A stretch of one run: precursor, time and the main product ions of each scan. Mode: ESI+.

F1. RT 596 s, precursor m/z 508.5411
158.971,69;184.883,54;210.126,55;239.023,78;240.279,76;271.282,55;271.319,76;315.098,61;333.832,58;338.277,51;342.178,61;357.159,62;357.400,65;379.280,66;385.376,54;439.148,99;439.338,51;441.259,51;465.161,62;465.333,58;466.931,55;467.344,59;469.355,53;474.311,55;476.289,51;499.344,74;503.255,61;505.359,53;506.250,61;506.311,100;506.530,54

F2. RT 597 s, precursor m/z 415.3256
107.051,87;109.101,75;111.117,65;121.066,58;147.080,72;149.095,71;157.105,70;159.116,55;161.094,71;161.130,58;173.129,67;175.112,54;176.111,59;182.005,87;183.118,58;189.140,88;197.136,71;201.163,55;211.145,70;223.156,68;226.161,57;229.160,68;244.187,61;271.213,58;289.252,57;329.250,54;356.301,74;372.249,78;375.188,58;385.809,61;397.345,91;412.350,55;412.485,59;413.258,100;413.289,70;413.344,55

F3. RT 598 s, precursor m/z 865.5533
158.962,57;186.029,50;195.058,65;204.085,50;226.949,55;242.933,66;268.227,49;279.190,51;306.171,45;354.903,60;361.164,49;362.924,45;366.899,47;383.228,53;388.864,55;393.223,51;410.863,49;418.338,48;430.914,100;437.177,59;441.288,49;441.322,50;455.320,52;455.346,75;462.202,49;518.387,47;566.893,55;608.873,47;648.446,56;730.071,47;732.158,56;760.469,52;796.784,58;817.356,61;862.501,74;863.724,50

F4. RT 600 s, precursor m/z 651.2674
136.092,7;150.122,7;177.121,7;226.951,7;239.931,8;283.070,8;305.180,8;344.224,7;362.922,18;379.908,10;434.212,8;459.235,10;473.231,8;485.231,9;503.246,14;517.221,9;517.389,22;531.244,9;549.290,15;550.286,17;551.293,8;559.224,10;559.271,100;560.278,16;561.280,23;577.283,8;578.284,8;579.300,22;583.388,9;587.266,21;588.267,16;588.507,8;633.307,34;634.311,15;647.443,8;649.441,17

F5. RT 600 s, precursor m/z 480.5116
121.104,51;184.913,64;195.067,56;209.035,46;256.300,58;272.286,79;277.100,49;305.166,56;329.127,45;345.901,58;383.329,44;395.131,51;397.278,74;414.265,46;432.783,44;437.344,99;438.326,58;441.295,100;445.331,55;449.278,48;455.351,61;456.350,70;461.287,48;463.375,49;463.409,50;464.411,45;464.545,73;465.257,49;477.168,44;477.317,91;477.393,68;478.229,46;478.332,99;478.410,41;478.533,54;478.777,44

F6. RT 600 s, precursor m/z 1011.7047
163.109,8;206.040,7;226.953,17;231.168,9;259.140,10;264.930,9;270.984,7;337.141,7;362.923,14;412.235,8;473.831,9;478.407,9;481.004,8;514.783,8;517.384,100;518.388,37;519.404,16;523.185,7;549.339,8;558.577,7;566.889,10;570.399,9;634.875,10;635.296,10;692.497,9;729.351,8;730.270,8;781.527,9;813.801,8;868.647,8;873.815,7;875.657,9;910.442,8;926.778,8;933.495,8;967.400,11

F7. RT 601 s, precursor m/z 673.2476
80.045,43;179.059,42;226.956,47;231.988,48;277.130,37;285.236,39;316.310,38;390.226,39;427.390,48;444.227,43;467.895,39;469.918,43;472.891,36;475.244,37;483.367,36;498.210,36;538.222,40;560.285,39;581.202,61;582.282,48;583.282,63;584.272,43;599.261,50;599.313,47;600.262,41;600.312,41;601.273,39;609.241,61;627.250,70;628.256,100;630.330,38;637.448,44;655.287,74;656.296,37;670.474,48;671.475,50

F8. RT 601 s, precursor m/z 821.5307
117.098,64;158.967,69;200.954,49;214.140,75;218.056,68;226.952,70;226.985,60;242.932,65;261.125,57;275.935,55;278.174,53;284.893,48;317.930,52;341.244,49;345.096,52;349.110,48;358.156,58;395.277,52;408.129,48;418.263,62;426.284,83;431.926,55;441.288,61;442.903,49;495.360,53;509.587,53;515.924,53;617.301,60;625.494,49;651.514,66;674.288,53;783.591,55;787.622,65;794.567,58;818.523,52;819.537,100

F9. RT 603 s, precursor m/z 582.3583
134.094,51;158.969,76;161.130,67;165.084,64;174.935,57;213.102,50;226.950,100;233.181,68;243.942,53;244.178,61;294.931,62;354.173,59;374.272,54;402.274,76;424.282,49;435.282,53;465.226,71;468.894,53;493.555,49;499.211,66;513.370,49;513.961,53;571.416,62;574.974,54;579.346,88;579.429,50;579.481,82;580.071,66;580.361,46;580.429,95;580.483,96;580.650,53;580.838,68

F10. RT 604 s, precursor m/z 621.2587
105.068,14;147.129,16;150.128,100;195.119,15;200.954,17;226.947,22;231.077,16;249.149,20;311.310,15;348.175,16;352.901,17;360.185,17;362.935,14;433.234,20;441.259,15;459.227,30;461.228,23;462.244,20;469.260,16;473.227,14;486.868,15;488.859,15;490.294,17;498.864,16;503.238,17;505.214,15;512.262,21;533.267,26;534.285,15;561.288,52;562.285,41;563.283,16;565.269,26;593.274,27;597.274,14;619.408,43

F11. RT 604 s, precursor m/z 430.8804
90.979,9;147.876,9;158.966,12;161.085,8;172.118,10;176.116,12;178.137,10;189.018,8;226.952,100;229.158,8;229.963,8;276.938,9;289.178,8;293.109,8;294.941,17;309.196,9;311.290,8;312.295,7;329.246,7;330.239,9;362.919,22;363.216,7;368.185,7;374.263,11;382.336,10;382.850,8;385.185,10;391.293,8;393.294,8;397.750,10;407.157,7;410.423,8;411.000,7;428.262,7;429.236,19;429.319,31

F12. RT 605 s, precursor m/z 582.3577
108.082,54;128.071,54;171.005,48;173.035,44;173.159,67;195.064,58;196.152,63;226.954,100;243.941,46;248.151,46;275.195,46;294.890,51;301.210,54;310.825,45;311.924,70;317.217,43;379.916,54;382.162,72;413.268,76;423.185,55;434.274,57;442.849,43;447.900,44;451.338,56;470.330,58;487.426,43;488.292,65;513.285,48;518.839,63;531.702,55;566.230,49;571.407,51;579.348,69;579.485,56;580.426,51;580.495,46

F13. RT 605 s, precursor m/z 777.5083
130.967,35;159.966,41;175.109,37;209.036,42;226.955,33;260.891,30;296.121,41;359.287,33;362.939,30;368.952,36;375.250,36;383.149,31;385.204,30;385.230,58;386.242,51;390.191,33;391.277,33;395.341,33;396.120,39;413.268,100;415.266,30;454.289,35;467.340,30;470.157,39;482.335,30;507.146,31;533.323,33;534.076,39;613.359,33;645.506,33;651.306,37;707.434,30;711.446,30;760.430,34;773.513,47;775.441,41

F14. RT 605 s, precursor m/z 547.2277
71.037,8;122.099,7;157.079,8;158.124,10;239.232,9;272.138,7;283.120,9;289.144,9;298.345,8;302.142,7;320.300,9;345.247,7;399.919,8;413.263,100;414.268,14;414.411,9;416.187,7;426.301,8;448.180,7;473.196,10;473.242,13;473.311,7;475.214,9;477.254,8;478.276,8;479.395,7;489.257,8;490.232,8;504.268,11;510.855,10;511.258,7;513.321,9;529.379,7;533.238,7;544.434,11;544.536,8

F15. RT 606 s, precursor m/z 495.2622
102.132,46;108.082,53;116.045,49;158.964,44;218.012,49;218.070,41;220.935,43;226.948,100;241.273,41;242.293,37;256.265,38;265.247,39;270.280,37;276.180,50;288.924,54;294.943,49;354.188,41;413.268,97;415.140,40;415.278,89;427.254,45;440.248,42;454.310,44;455.307,45;463.289,42;470.248,39;474.502,50;475.313,38;492.283,44;492.546,42;493.228,39;493.316,83;493.351,39;493.565,62

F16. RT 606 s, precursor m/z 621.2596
149.944,6;150.127,100;151.132,8;158.961,7;203.906,7;204.023,8;210.077,9;226.949,7;229.147,7;233.114,7;233.984,7;236.155,7;272.187,6;281.202,7;321.168,8;322.169,7;397.309,9;413.272,14;415.286,6;462.226,7;462.254,7;498.162,7;505.302,9;533.247,9;554.325,7;559.461,7;561.283,24;562.281,12;563.275,8;574.321,7;582.436,11;589.250,7;593.266,14;593.350,9;618.411,10;619.399,15

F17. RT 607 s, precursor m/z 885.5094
226.954,5;301.141,3;362.920,3;413.267,42;414.269,14;415.277,4;491.251,3;494.361,4;494.570,5;495.301,100;495.573,7;496.303,42;497.307,7;498.311,3

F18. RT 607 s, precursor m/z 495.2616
107.965,25;108.085,26;109.097,22;131.088,26;139.011,24;142.060,28;171.136,30;181.960,22;211.053,22;226.952,100;232.981,27;240.267,24;242.282,24;270.277,24;289.903,22;294.937,45;316.955,23;323.209,23;334.945,24;362.927,30;413.177,26;413.264,29;414.271,20;414.946,23;416.276,35;424.906,20;425.349,20;427.210,23;461.792,32;463.285,20;479.243,20;492.546,34;493.145,22;493.232,19;493.396,24;493.566,20

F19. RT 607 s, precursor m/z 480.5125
142.003,6;160.024,8;199.204,6;202.078,5;204.987,7;227.088,6;256.259,5;267.166,5;299.279,6;323.352,6;339.740,7;342.272,7;378.352,7;394.270,6;411.198,5;413.267,100;414.268,41;415.270,14;416.268,6;419.347,6;423.214,5;431.288,7;437.236,6;439.160,6;441.291,7;442.292,6;445.302,5;446.259,6;452.349,5;453.352,8;477.307,8

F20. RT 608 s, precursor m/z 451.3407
189.007,3;228.234,5;257.269,3;413.267,100;413.334,4;414.271,20

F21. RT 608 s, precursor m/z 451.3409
146.999,5;151.145,4;160.997,6;171.003,5;171.031,6;188.100,6;226.950,6;243.942,6;301.140,5;302.146,6;317.168,5;318.322,6;323.223,5;381.294,7;381.325,5;382.309,5;391.360,4;413.268,100;414.270,23;416.820,4;431.265,5;435.370,4;439.714,5;448.306,5;449.185,5;449.228,5;449.352,4;449.393,6

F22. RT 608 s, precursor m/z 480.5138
153.054,22;173.085,21;179.136,18;187.062,20;202.137,18;226.956,16;242.287,17;265.957,17;266.246,18;290.278,17;296.326,18;319.027,17;322.144,21;329.127,22;343.140,20;412.251,20;413.266,100;414.267,50;420.235,18;428.389,13;435.249,23;438.276,18;441.347,17;442.309,18;477.353,19;478.246,24;478.354,18;478.398,20;478.820,18

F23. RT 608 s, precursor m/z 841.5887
158.965,8;171.007,9;172.110,8;198.043,10;226.953,35;242.917,7;250.753,7;292.190,7;301.144,8;315.162,7;340.253,8;362.929,10;377.187,7;381.465,10;391.310,11;413.268,100;414.271,20;451.375,62;452.379,21;455.272,22;456.272,11;503.287,7;514.994,8;522.853,8;560.252,8;566.898,11;586.296,7;624.371,7;634.871,8;636.886,10;639.424,7;702.864,13;769.818,9;772.498,9;777.597,7;838.481,8

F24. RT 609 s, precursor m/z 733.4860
150.986,56;158.964,100;185.053,48;212.078,42;221.110,48;221.178,42;226.948,71;323.073,63;333.265,42;340.962,42;341.219,55;343.221,50;345.244,45;388.864,54;394.293,52;414.265,64;415.266,51;430.911,46;449.375,43;459.102,46;463.914,46;467.215,45;480.537,58;520.490,64;583.872,45;595.914,45;605.324,51;634.369,52;673.519,45;675.275,47;688.200,48;698.956,50;723.286,43;726.136,48;729.472,60;731.710,43

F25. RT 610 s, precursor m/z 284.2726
99.051,61;134.128,50;177.180,52;216.918,45;244.060,58;251.854,50;266.282,100;281.179,71;282.167,48

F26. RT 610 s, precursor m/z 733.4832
131.161,68;169.112,75;197.092,65;198.133,59;198.988,68;252.869,63;256.963,67;327.041,75;334.251,90;372.247,84;373.195,86;374.877,70;405.357,70;410.226,62;414.285,78;420.334,63;430.913,73;443.314,65;467.362,71;473.247,70;478.242,62;482.236,65;494.431,70;519.343,60;519.828,73;523.286,71;530.955,60;559.462,79;566.870,63;649.501,67;662.500,63;667.415,83;679.865,73;699.441,62;715.587,65;731.528,100

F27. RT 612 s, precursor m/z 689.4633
130.168,51;147.118,57;150.052,48;190.144,73;191.103,54;199.109,56;217.076,54;243.942,57;271.155,85;298.923,52;301.255,46;313.075,48;354.890,49;373.227,50;375.248,49;382.236,60;394.852,54;417.159,66;427.158,55;431.941,61;472.331,70;473.409,50;487.331,69;537.929,54;542.906,61;604.490,48;619.541,52;624.269,48;645.352,48;650.375,51;650.472,55;656.447,50;686.437,100;686.515,48;686.559,49;687.407,54

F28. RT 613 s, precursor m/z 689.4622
116.052,49;163.073,64;193.157,55;226.951,76;265.977,65;268.201,60;281.145,43;335.277,66;336.308,54;350.178,50;362.193,47;379.409,48;379.967,45;390.294,60;398.234,47;410.133,60;430.208,68;461.206,54;469.946,51;479.352,48;505.365,46;507.402,79;517.422,45;531.895,49;552.318,43;561.426,48;581.419,51;599.387,46;616.462,43;676.445,45;685.437,78;686.434,87;686.525,45;686.562,84;687.389,100;689.457,68

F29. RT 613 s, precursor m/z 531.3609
118.069,69;120.985,76;144.081,88;172.978,73;183.202,58;189.141,64;191.155,78;238.107,75;263.052,76;265.961,55;288.022,82;425.895,55;451.300,54;463.246,60;469.355,66;486.755,76;494.537,67;515.437,61;521.367,66;522.367,55;528.386,67;528.459,61;528.551,78;529.319,100;529.391,46;529.543,42;531.355,85

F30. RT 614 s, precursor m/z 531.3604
132.990,38;135.104,37;165.086,28;215.951,27;226.948,56;227.129,44;251.150,36;259.914,27;261.131,26;276.146,32;291.238,30;310.095,32;329.252,42;349.180,36;351.198,29;355.251,27;393.209,37;396.337,32;413.916,28;433.353,30;441.287,29;459.297,27;463.198,25;463.892,26;467.353,40;473.085,32;482.365,31;489.305,30;495.346,25;511.455,29;513.392,27;528.430,26;528.828,29;529.316,56;529.396,100;529.818,27

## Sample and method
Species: Cyanobacteria
Instrument: maXis
Study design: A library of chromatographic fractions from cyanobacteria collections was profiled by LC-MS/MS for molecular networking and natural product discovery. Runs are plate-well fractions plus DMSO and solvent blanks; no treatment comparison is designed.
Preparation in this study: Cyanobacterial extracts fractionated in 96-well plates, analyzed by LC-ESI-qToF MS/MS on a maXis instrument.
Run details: method: LC-ESI-qToF MS/MS, maXis
Dataset: Cyanobacteria
